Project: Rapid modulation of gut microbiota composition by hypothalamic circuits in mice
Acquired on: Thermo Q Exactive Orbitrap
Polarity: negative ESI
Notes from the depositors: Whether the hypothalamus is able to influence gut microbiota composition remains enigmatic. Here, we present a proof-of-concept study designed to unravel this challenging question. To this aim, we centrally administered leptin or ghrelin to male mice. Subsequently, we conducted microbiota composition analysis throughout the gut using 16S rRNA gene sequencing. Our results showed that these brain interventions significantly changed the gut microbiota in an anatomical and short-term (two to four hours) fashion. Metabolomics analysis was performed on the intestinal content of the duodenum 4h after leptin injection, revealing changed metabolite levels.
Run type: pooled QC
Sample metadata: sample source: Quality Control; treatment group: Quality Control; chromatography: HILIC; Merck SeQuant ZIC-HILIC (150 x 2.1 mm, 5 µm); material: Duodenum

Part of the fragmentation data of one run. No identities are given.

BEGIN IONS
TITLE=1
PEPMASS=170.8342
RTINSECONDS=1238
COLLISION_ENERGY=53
61.5417 52
79.0970 57
82.8373 58
91.9924 61
106.5299 58
126.8828 100
130.3924 68
END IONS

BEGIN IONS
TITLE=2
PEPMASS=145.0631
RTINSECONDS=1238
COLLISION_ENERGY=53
84.0186 87
89.6261 94
90.3848 92
91.9896 92
104.0823 100
139.5155 99
END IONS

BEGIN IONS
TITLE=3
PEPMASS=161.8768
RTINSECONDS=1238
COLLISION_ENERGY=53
56.9745 27
63.2001 30
77.7334 25
128.7538 35
143.8671 100
END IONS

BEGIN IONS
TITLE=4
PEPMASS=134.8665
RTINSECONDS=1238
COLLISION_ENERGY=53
65.0146 35
66.0096 16
77.0508 10
89.0252 38
91.9908 12
92.0262 100
109.0609 9
110.9511 8
134.8670 55
END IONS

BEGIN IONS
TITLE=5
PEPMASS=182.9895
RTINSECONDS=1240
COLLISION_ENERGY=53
68.9958 100
112.9870 23
END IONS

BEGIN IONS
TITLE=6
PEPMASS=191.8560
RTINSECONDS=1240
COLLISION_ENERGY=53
145.8635 100
155.0014 6
163.8739 34
179.2136 6
END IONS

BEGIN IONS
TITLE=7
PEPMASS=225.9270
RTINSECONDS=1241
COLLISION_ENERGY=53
61.9883 100
64.0800 5
73.9723 5
84.0380 5
91.9917 5
94.0356 5
94.8912 5
111.8948 5
130.9041 5
147.8691 5
162.8426 5
174.0071 5
174.0441 5
175.9678 5
191.9837 4
196.1597 5
196.9325 4
225.9280 5
END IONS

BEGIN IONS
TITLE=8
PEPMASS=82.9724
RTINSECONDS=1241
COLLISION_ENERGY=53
51.5074 86
55.0969 100
END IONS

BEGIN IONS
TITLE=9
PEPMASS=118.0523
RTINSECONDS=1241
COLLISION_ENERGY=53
72.0095 46
74.0250 100
91.9364 37
91.9909 96
97.0458 44
END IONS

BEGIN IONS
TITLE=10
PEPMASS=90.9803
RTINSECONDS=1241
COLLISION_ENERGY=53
66.0267 100
END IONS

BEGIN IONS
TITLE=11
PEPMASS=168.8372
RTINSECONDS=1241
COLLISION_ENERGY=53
84.0414 62
91.9880 74
91.9929 100
128.0732 72
END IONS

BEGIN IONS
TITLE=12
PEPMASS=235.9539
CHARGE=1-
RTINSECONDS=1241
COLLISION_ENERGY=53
60.9529 7
61.9884 100
65.0542 7
81.9511 7
91.9912 17
120.9829 7
124.9130 7
195.0473 9
END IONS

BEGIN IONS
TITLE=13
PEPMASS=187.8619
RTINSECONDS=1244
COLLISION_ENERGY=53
61.9884 100
141.8695 60
159.8800 44
187.8619 6
END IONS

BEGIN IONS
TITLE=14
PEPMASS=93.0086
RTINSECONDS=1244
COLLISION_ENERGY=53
76.9576 100
END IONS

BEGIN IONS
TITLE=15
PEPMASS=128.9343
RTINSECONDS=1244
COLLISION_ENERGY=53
53.1182 21
84.9437 100
91.9895 28
END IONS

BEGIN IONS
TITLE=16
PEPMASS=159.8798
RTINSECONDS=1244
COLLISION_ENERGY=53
52.0359 24
54.9237 26
61.9884 100
141.8693 97
153.8016 37
159.8799 88
END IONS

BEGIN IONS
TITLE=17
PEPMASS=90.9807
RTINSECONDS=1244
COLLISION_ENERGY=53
50.4716 85
59.3852 77
61.5581 100
62.9760 78
89.2206 98
END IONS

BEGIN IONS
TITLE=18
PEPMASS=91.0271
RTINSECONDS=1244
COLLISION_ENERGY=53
52.2421 100
52.4875 93
53.8343 91
54.0866 100
58.1099 99
60.1152 98
69.5059 94
72.3200 97
END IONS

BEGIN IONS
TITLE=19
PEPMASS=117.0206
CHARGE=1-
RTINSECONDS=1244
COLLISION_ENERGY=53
73.0261 18
73.0296 100
105.1188 14
117.0209 23
END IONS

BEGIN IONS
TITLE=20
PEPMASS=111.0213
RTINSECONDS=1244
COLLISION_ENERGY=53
53.8343 36
60.7444 38
68.8075 41
91.9921 100
96.0287 62
111.0217 99
END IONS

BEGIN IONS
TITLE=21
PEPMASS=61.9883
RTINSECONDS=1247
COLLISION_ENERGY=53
61.9883 100
END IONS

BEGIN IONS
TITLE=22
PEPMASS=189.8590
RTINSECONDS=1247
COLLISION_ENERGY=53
61.9884 100
91.9905 3
143.8664 53
161.8770 40
189.8589 5
END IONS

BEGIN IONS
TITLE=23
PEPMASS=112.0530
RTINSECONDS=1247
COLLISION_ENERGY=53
50.0265 5
52.0156 4
55.0861 5
91.9901 10
112.0532 100
END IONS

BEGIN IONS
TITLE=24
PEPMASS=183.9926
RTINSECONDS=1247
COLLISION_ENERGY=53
57.9757 22
61.9885 10
68.9959 100
69.9994 42
113.9905 20
END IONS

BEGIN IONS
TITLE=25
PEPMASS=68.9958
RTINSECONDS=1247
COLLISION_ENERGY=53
53.9893 89
55.6219 100
62.6294 93
END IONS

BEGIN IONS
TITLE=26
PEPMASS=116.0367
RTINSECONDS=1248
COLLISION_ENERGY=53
112.8529 100
113.3096 89
END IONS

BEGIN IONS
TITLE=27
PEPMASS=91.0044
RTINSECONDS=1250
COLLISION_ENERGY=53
51.5055 82
71.1216 100
END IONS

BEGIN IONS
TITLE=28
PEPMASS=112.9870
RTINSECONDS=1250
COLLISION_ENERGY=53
68.9959 100
81.7351 2
112.9872 4
END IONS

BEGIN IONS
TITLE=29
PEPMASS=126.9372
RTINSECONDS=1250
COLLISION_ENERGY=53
67.9987 16
81.5853 22
82.9465 100
86.2534 18
94.4613 17
END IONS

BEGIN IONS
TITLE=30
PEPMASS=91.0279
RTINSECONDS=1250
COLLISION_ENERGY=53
50.9601 79
53.1265 91
58.1223 85
70.1251 83
80.5657 100
END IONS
